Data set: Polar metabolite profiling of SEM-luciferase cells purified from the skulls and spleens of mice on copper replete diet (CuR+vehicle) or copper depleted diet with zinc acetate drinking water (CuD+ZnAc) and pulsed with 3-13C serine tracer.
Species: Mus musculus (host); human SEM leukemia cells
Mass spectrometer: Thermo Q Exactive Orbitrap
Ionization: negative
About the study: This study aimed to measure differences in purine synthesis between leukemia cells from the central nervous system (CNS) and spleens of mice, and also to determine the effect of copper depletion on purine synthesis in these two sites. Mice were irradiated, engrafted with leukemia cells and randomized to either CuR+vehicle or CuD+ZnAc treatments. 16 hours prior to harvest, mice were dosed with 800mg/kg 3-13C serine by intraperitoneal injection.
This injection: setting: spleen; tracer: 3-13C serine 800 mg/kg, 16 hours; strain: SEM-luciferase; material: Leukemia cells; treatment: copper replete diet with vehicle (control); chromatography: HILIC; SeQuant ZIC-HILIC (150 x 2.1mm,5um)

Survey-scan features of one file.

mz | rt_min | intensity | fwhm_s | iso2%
125.995 | 12.07 | 3.0e6 | 19 | -
135.987 | 12.07 | 2.8e6 | 23 | -
154.997 | 12.07 | 2.6e6 | 20 | -
125.007 | 12.07 | 2.2e6 | 16 | -
164.018 | 12.07 | 8.0e5 | 23 | -
106.992 | 12.07 | 7.3e5 | 16 | -
106.999 | 12.07 | 6.8e5 | 23 | -
124.999 | 12.07 | 5.1e5 | 22 | -
161.036 | 12.07 | 5.0e5 | 13 | -
335.063 | 12.07 | 3.9e5 | 8 | -
91.717 | 12.07 | 3.7e5 | 20 | -
95.014 | 12.07 | 3.4e5 | 24 | -
92.998 | 12.07 | 2.3e5 | 20 | -
458.904 | 12.09 | 2.8e6 | 50 | -
80.965 | 12.09 | 1.7e6 | 108 | -
107.996 | 12.09 | 1.0e6 | 20 | -
236.998 | 12.09 | 6.3e5 | 27 | -
625.189 | 12.09 | 5.8e5 | 7 | -
107.001 | 12.09 | 4.2e5 | 12 | -
350.967 | 12.09 | 2.5e5 | 9 | -
215.986 | 12.10 | 4.4e5 | 25 | -
153.982 | 12.10 | 3.9e5 | 21 | -
138.990 | 12.10 | 3.5e5 | 8 | -
410.048 | 12.10 | 3.0e5 | 12 | -
116.072 | 12.10 | 2.5e5 | 12 | -
76.970 | 12.12 | 7.0e5 | 13 | -
153.986 | 12.12 | 6.7e5 | 10 | -
154.050 | 12.12 | 5.2e5 | 7 | -
125.007 | 12.14 | 1.5e6 | 9 | -
460.901 | 12.14 | 1.3e6 | 50 | -
174.013 | 12.14 | 1.1e6 | 15 | -
264.976 | 12.14 | 9.4e5 | 13 | -
357.028 | 12.14 | 4.8e5 | 9 | -
187.025 | 12.14 | 3.3e5 | 28 | -
307.990 | 12.14 | 2.8e5 | 116 | -
201.982 | 12.14 | 2.5e5 | 8 | -
251.971 | 12.16 | 1.6e6 | 13 | -
252.469 | 12.16 | 9.0e5 | 14 | -
281.481 | 12.16 | 6.9e5 | 5 | -
259.046 | 12.16 | 6.9e5 | 29 | -
521.958 | 12.16 | 5.3e5 | 14 | -
198.060 | 12.16 | 4.4e5 | 12 | -
73.030 | 12.16 | 4.4e5 | 15 | -
546.953 | 12.16 | 3.2e5 | 13 | -
135.045 | 12.16 | 2.4e5 | 99 | -
85.030 | 12.18 | 2.3e6 | 20 | -
154.005 | 12.18 | 1.8e6 | 23 | -
272.973 | 12.18 | 1.1e6 | 13 | -
260.475 | 12.18 | 7.1e5 | 15 | -
110.036 | 12.18 | 2.9e5 | 17 | -
322.046 | 12.18 | 2.8e5 | 17 | -
402.012 | 12.20 | 2.0e6 | 13 | -
337.042 | 12.20 | 7.1e5 | 20 | -
525.929 | 12.20 | 3.9e5 | 15 | -
638.034 | 12.20 | 2.5e5 | 10 | -
380.053 | 12.20 | 2.4e5 | 12 | -
373.024 | 12.20 | 2.3e5 | 13 | -
523.076 | 12.20 | 2.1e5 | 14 | -
175.014 | 12.20 | 2.0e5 | 10 | -
184.026 | 12.20 | 1.5e5 | 10 | -
381.049 | 12.22 | 9.2e5 | 14 | -
78.959 | 12.22 | 8.2e5 | 16 | -
349.042 | 12.22 | 5.7e5 | 21 | -
369.001 | 12.22 | 3.5e5 | 17 | -
118.999 | 12.22 | 2.3e5 | 12 | -
196.062 | 12.22 | 2.1e5 | 19 | -
231.000 | 12.22 | 2.0e5 | 27 | -
423.982 | 12.22 | 1.9e5 | 12 | -
247.047 | 12.22 | 1.6e5 | 16 | -
304.079 | 12.24 | 3.0e6 | 12 | -
226.019 | 12.24 | 1.2e6 | 35 | -
319.032 | 12.24 | 9.2e5 | 17 | -
233.031 | 12.24 | 3.1e5 | 16 | -
340.061 | 12.24 | 2.5e5 | 13 | -
287.042 | 12.24 | 1.8e5 | 21 | -
293.998 | 12.24 | 1.6e5 | 17 | -
183.007 | 12.24 | 1.5e5 | 7 | -
484.050 | 12.26 | 3.7e5 | 13 | -
291.036 | 12.26 | 1.8e5 | 23 | -
88.988 | 12.28 | 2.0e6 | 29 | -
286.069 | 12.28 | 5.6e5 | 13 | -
402.047 | 12.28 | 2.6e5 | 10 | -
197.997 | 12.30 | 1.4e6 | 12 | -
461.059 | 12.30 | 5.4e5 | 20 | -
506.930 | 12.30 | 1.1e5 | 7 | -
339.058 | 12.32 | 1.7e6 | 14 | -
267.073 | 12.32 | 4.6e5 | 14 | -
257.031 | 12.32 | 3.6e5 | 19 | -
449.058 | 12.32 | 2.3e5 | 19 | -
163.062 | 12.32 | 1.9e5 | 34 | -
202.073 | 12.32 | 1.8e5 | 74 | -
116.960 | 12.32 | 1.7e5 | 109 | -
124.008 | 12.32 | 1.4e5 | 29 | -
231.051 | 12.32 | 1.2e5 | 13 | -
266.090 | 12.32 | 1.0e5 | 7 | -
81.046 | 12.32 | 1.0e5 | 15 | -
383.048 | 12.34 | 4.3e5 | 27 | -
191.011 | 12.34 | 3.2e5 | 17 | -
191.029 | 12.34 | 2.9e5 | 13 | -
372.022 | 12.34 | 2.4e5 | 12 | -
251.042 | 12.34 | 1.7e5 | 15 | -
320.035 | 12.34 | 1.5e5 | 12 | -
249.062 | 12.34 | 1.5e5 | 7 | -
154.981 | 12.34 | 1.2e5 | 7 | -
171.030 | 12.36 | 1.8e5 | 111 | -
313.166 | 12.36 | 1.6e5 | 39 | -
207.051 | 12.36 | 1.2e5 | 19 | -
103.004 | 12.38 | 4.7e5 | 85 | -
130.999 | 12.38 | 2.8e5 | 21 | -
207.030 | 12.38 | 1.6e5 | 104 | -
152.012 | 12.38 | 1.5e5 | 60 | -
435.079 | 12.38 | 1.2e5 | 21 | -
112.988 | 12.40 | 7.6e5 | 44 | -
516.967 | 12.40 | 2.7e5 | 26 | -
191.013 | 12.40 | 2.1e5 | 11 | -
315.037 | 12.40 | 1.8e5 | 21 | -
210.541 | 12.40 | 1.6e5 | 7 | -
298.157 | 12.40 | 1.5e5 | 47 | -
169.008 | 12.40 | 1.2e5 | 25 | -
210.973 | 12.40 | 1.1e5 | 7 | -
229.977 | 12.41 | 1.1e6 | 82 | -
166.051 | 12.41 | 1.9e5 | 47 | -
96.985 | 12.41 | 1.6e5 | 15 | -
276.988 | 12.41 | 1.6e5 | 98 | -
265.021 | 12.41 | 1.6e5 | 56 | -
164.072 | 12.41 | 1.2e5 | 64 | -
163.077 | 12.41 | 1.1e5 | 95 | -
142.015 | 12.41 | 1.1e5 | 8 | -
422.089 | 12.43 | 9.5e5 | 12 | -
189.041 | 12.43 | 2.5e5 | 48 | -
595.977 | 12.43 | 2.2e5 | 18 | -
125.900 | 12.43 | 1.4e5 | 13 | -
528.961 | 12.43 | 1.2e5 | 12 | -
165.067 | 12.43 | 1.1e5 | 9 | -
118.023 | 12.43 | 1.1e5 | 18 | -
426.939 | 12.45 | 6.6e5 | 44 | -
121.041 | 12.45 | 2.5e5 | 62 | -
269.213 | 12.45 | 2.1e5 | 125 | -
249.026 | 12.45 | 1.6e5 | 27 | -
216.910 | 12.45 | 1.5e5 | 26 | -
157.087 | 12.45 | 1.1e5 | 25 | -
219.987 | 12.47 | 1.4e5 | 22 | -
197.912 | 12.47 | 1.1e5 | 15 | -
191.057 | 12.49 | 1.1e5 | 13 | -
217.019 | 12.51 | 1.3e6 | 32 | -
175.017 | 12.51 | 1.7e5 | 16 | -
202.036 | 12.51 | 1.5e5 | 81 | -
91.030 | 12.51 | 1.1e5 | 14 | -
117.020 | 12.53 | 1.5e6 | 5 | -
341.074 | 12.53 | 3.3e5 | 18 | -
291.009 | 12.53 | 1.9e5 | 44 | -
91.040 | 12.53 | 1.5e5 | 36 | -
216.005 | 12.53 | 1.2e5 | 7 | -
315.996 | 12.55 | 7.6e5 | 20 | -
385.064 | 12.55 | 1.9e5 | 33 | -
115.999 | 12.55 | 1.4e5 | 20 | -
247.036 | 12.55 | 1.1e5 | 8 | -
260.993 | 12.55 | 1.0e5 | 8 | -
261.026 | 12.57 | 3.9e5 | 30 | -
426.059 | 12.57 | 1.9e5 | 21 | -
171.007 | 12.57 | 1.3e5 | 13 | -
150.002 | 12.57 | 1.1e5 | 9 | -
158.994 | 12.59 | 1.9e5 | 15 | -
134.994 | 12.59 | 1.3e5 | 25 | -
241.218 | 12.59 | 1.1e5 | 68 | -
415.028 | 12.61 | 2.4e5 | 22 | -
138.965 | 12.61 | 1.2e5 | 19 | -
290.033 | 12.61 | 1.2e5 | 75 | -
125.025 | 12.63 | 3.1e6 | 26 | -
169.015 | 12.63 | 9.2e5 | 30 | -
427.055 | 12.63 | 6.7e5 | 25 | -
97.030 | 12.63 | 3.9e5 | 27 | -
131.083 | 12.63 | 3.5e5 | 20 | -
356.027 | 12.63 | 2.9e5 | 23 | -
142.027 | 12.63 | 2.8e5 | 23 | -
268.047 | 12.63 | 2.4e5 | 19 | -
125.900 | 12.63 | 1.9e5 | 14 | -
565.100 | 12.63 | 1.6e5 | 29 | -
198.014 | 12.63 | 1.4e5 | 12 | -
297.244 | 12.63 | 1.2e5 | 21 | -
130.015 | 12.63 | 1.1e5 | 36 | -
189.125 | 12.65 | 1.4e5 | 26 | -
392.049 | 12.67 | 8.9e5 | 27 | -
254.992 | 12.67 | 4.2e5 | 13 | -
293.016 | 12.67 | 3.0e5 | 22 | -
323.063 | 12.67 | 2.9e5 | 16 | -
390.033 | 12.67 | 2.0e5 | 50 | -
175.033 | 12.67 | 1.8e5 | 7 | -
189.077 | 12.67 | 1.4e5 | 21 | -
322.005 | 12.67 | 1.3e5 | 18 | -
490.876 | 12.67 | 1.3e5 | 27 | -
96.970 | 12.69 | 3.2e6 | 12 | -
125.900 | 12.69 | 2.1e5 | 12 | -
126.028 | 12.69 | 1.9e5 | 32 | -
386.035 | 12.69 | 1.6e5 | 29 | -
381.032 | 12.69 | 1.3e5 | 11 | -
410.915 | 12.69 | 1.2e5 | 23 | -
167.005 | 12.69 | 1.1e5 | 28 | -
151.040 | 12.69 | 1.1e5 | 21 | -
229.987 | 12.69 | 1.0e5 | 18 | -
